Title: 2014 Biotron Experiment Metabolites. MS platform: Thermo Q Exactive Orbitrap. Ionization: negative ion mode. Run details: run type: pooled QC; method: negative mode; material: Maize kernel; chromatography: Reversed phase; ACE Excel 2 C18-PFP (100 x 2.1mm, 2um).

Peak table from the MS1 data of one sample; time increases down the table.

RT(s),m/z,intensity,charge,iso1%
801,504.3107,5.8e4,1,38
801,796.5131,4.0e4,1,55
802,768.2935,1.6e5,1,37
802,700.3044,4.8e5,-,-
802,836.2794,7.4e4,1,30
802,616.3020,4.7e4,1,32
802,504.3036,4.6e4,1,48
802,356.2439,3.6e4,-,-
802,690.2756,3.4e4,1,32
802,381.2258,4.2e4,-,-
802,694.2879,3.3e4,-,-
803,452.2783,2.4e5,1,24
803,421.1877,8.5e4,1,22
803,520.2654,4.0e4,-,-
803,313.2386,2.5e5,1,21
804,725.3970,8.8e4,1,37
804,389.1719,5.8e4,-,-
804,75.0080,5.7e4,-,-
804,262.0691,4.2e4,-,-
805,308.0753,7.9e4,1,13
805,699.3823,1.8e5,1,43
805,113.0175,4.8e4,-,-
805,767.3691,4.6e4,1,39
805,140.9861,1.4e5,-,-
805,271.2275,4.8e4,-,-
807,285.2067,3.5e5,1,18
808,89.0240,1.7e5,-,-
808,465.2141,5.3e4,-,-
808,211.1335,3.7e4,-,-
809,397.2265,4.0e5,1,21
809,197.9628,4.7e4,-,-
809,421.2262,6.6e4,1,25
809,552.2642,5.0e4,-,-
809,96.9597,1.4e5,-,-
810,113.0176,5.1e4,-,-
811,441.2525,1.9e5,1,27
811,140.9861,1.4e5,-,-
811,300.1238,4.3e4,1,26
812,87.0082,1.4e5,-,-
812,485.2778,1.2e5,1,25
813,529.3052,4.9e4,1,32
813,379.1551,7.9e4,1,20
813,140.9861,1.5e5,-,-
813,91.0126,4.4e4,-,-
814,588.2531,1.4e5,1,25
815,520.2642,4.0e5,1,24
815,656.2390,4.8e4,-,-
815,544.9668,2.0e5,-,-
815,75.0080,6.0e4,-,-
815,363.0902,3.5e4,-,-
815,480.9696,3.4e4,-,-
816,478.2942,4.6e4,1,31
816,725.3970,8.3e4,1,48
817,269.2116,9.4e4,1,14
817,283.1913,3.9e4,-,-
818,551.2595,2.1e5,1,28
818,309.2067,1.4e5,1,18
819,434.2389,2.2e5,1,20
819,140.9861,1.6e5,-,-
819,619.2473,6.0e4,-,-
819,416.3378,4.5e4,1,32
819,502.2262,3.9e4,1,24
819,345.1316,1.4e5,1,22
819,112.9724,9.1e4,-,-
819,90.9936,5.2e4,-,-
819,413.1196,3.8e4,1,27
821,529.3004,1.4e5,1,37
821,327.1968,9.2e4,1,25
821,629.3163,7.4e4,1,37
822,190.0156,3.3e4,-,-
823,295.2271,2.1e5,-,-
823,501.2242,1.2e5,-,-
823,247.1334,7.5e4,1,19
823,363.2149,3.9e4,-,-
823,98.9554,7.8e4,-,-
824,296.2305,4.4e4,1,16
824,569.2105,4.2e4,-,-
825,259.0353,7.9e4,1,16
825,112.9536,5.2e4,-,-
825,96.9597,1.3e5,-,-
826,323.1896,7.8e4,1,21
826,112.9723,7.2e4,-,-
827,478.2940,1.3e5,-,-
827,256.0980,5.5e4,-,-
827,142.9816,9.9e4,-,-
827,140.9861,1.6e5,-,-
828,113.0181,4.9e4,-,-
829,313.2386,3.9e5,-,-
829,381.2257,6.1e4,1,27
830,314.2414,6.7e4,1,14
830,509.2885,5.9e4,-,-
830,144.9771,4.9e4,-,-
830,598.2889,4.8e4,-,-
830,91.0127,4.2e4,-,-
831,744.2939,1.1e5,1,43
831,530.3012,1.0e5,1,29
831,113.0169,5.1e4,-,-
831,629.3158,4.8e4,1,37
831,480.3023,4.2e4,-,-
831,561.3267,3.8e5,1,33
831,676.3041,3.2e5,1,29
832,142.9816,1.0e5,-,-
832,412.0356,3.3e4,-,-
833,812.2815,4.4e4,-,-
833,297.2429,2.3e5,1,21
833,365.2303,4.1e4,-,-
833,477.0241,1.7e5,1,20
833,363.0311,9.6e4,-,-
833,399.0069,6.1e4,1,23
834,222.0771,7.4e4,-,-
834,225.0614,6.8e4,-,-
834,285.2068,4.1e4,-,-
834,271.2275,3.9e4,-,-
834,361.1669,3.0e5,1,18
834,92.0065,2.0e5,-,-
834,142.9816,9.3e4,-,-
835,429.1538,8.5e4,1,22
835,485.1785,4.4e4,-,-
836,529.3006,7.3e4,-,-
836,367.2153,4.6e4,1,21
836,326.1874,1.3e5,-,-
836,267.1961,5.9e4,-,-
838,112.9547,4.0e4,-,-
838,113.0167,4.7e4,-,-
839,309.2067,1.5e5,1,22
839,112.9537,5.0e4,-,-
840,243.1958,1.3e5,1,16
841,113.0174,5.1e4,-,-
841,92.0065,2.0e5,-,-
841,379.2093,6.7e4,1,21
842,311.2226,3.5e5,1,20
842,140.9861,1.7e5,-,-
842,165.0407,7.7e4,-,-
842,112.9547,4.0e4,-,-
842,634.3324,1.0e5,1,36
842,113.0173,4.7e4,-,-
843,233.1544,1.8e5,1,17
843,373.0703,4.5e4,-,-
843,641.1218,4.4e4,1,38
843,96.9597,1.1e5,-,-
844,142.9817,1.2e5,-,-
844,702.3213,3.6e4,1,32
844,568.3506,3.5e4,-,-
844,271.2275,4.0e4,-,-
845,140.9861,1.7e5,-,-
845,411.9855,4.4e4,1,31
845,257.1312,1.2e5,1,15
845,225.1495,7.6e4,1,15
846,267.1600,1.7e5,-,-
847,112.9534,5.1e4,-,-
848,291.1597,3.8e4,-,-
848,349.2055,3.6e4,-,-
849,89.0240,1.7e5,-,-
849,505.3014,1.2e5,1,32
849,113.0182,4.1e4,-,-
849,91.0128,3.6e4,-,-
849,96.9692,3.5e5,-,-
850,393.1714,7.7e4,-,-
850,112.9986,2.5e5,-,-
850,112.9538,4.7e4,-,-
850,267.1961,1.7e5,1,24
851,87.0082,1.3e5,-,-
852,112.9546,4.0e4,-,-
852,112.9725,8.0e4,-,-
853,92.0064,1.9e5,-,-
853,325.2381,3.3e4,-,-
853,140.9861,1.7e5,-,-
854,89.0240,1.6e5,-,-
855,594.9634,1.0e5,1,13
855,307.1951,4.0e4,-,-
856,140.9861,1.8e5,-,-
856,247.1702,6.0e4,1,16
856,90.9936,3.3e4,-,-
856,361.2061,6.2e4,1,24
856,293.2120,1.4e5,-,-
856,120.9963,3.4e4,-,-
857,112.9532,5.1e4,-,-
857,100.9606,7.3e4,-,-
858,271.2274,8.3e4,-,-
858,113.0170,4.8e4,-,-
859,409.2353,8.9e4,-,-
859,425.1057,4.9e5,1,30
859,347.0588,7.4e4,1,22
859,405.1919,6.7e4,-,-
859,407.1873,6.4e4,-,-
859,461.0831,3.6e4,1,33
860,291.1597,4.0e4,-,-
860,101.0240,6.4e4,-,-
860,113.0179,3.9e4,-,-
861,340.2028,1.1e5,1,13
861,563.3438,4.1e4,-,-
861,265.1265,2.3e5,1,17
861,112.9532,4.7e4,-,-
862,937.6106,5.1e4,-,-
864,299.2589,1.2e5,1,23
864,146.9658,3.5e4,-,-
865,112.9542,4.6e4,-,-
866,239.0672,1.9e5,1,10
867,381.2312,4.0e5,1,21
867,449.2194,4.6e4,-,-
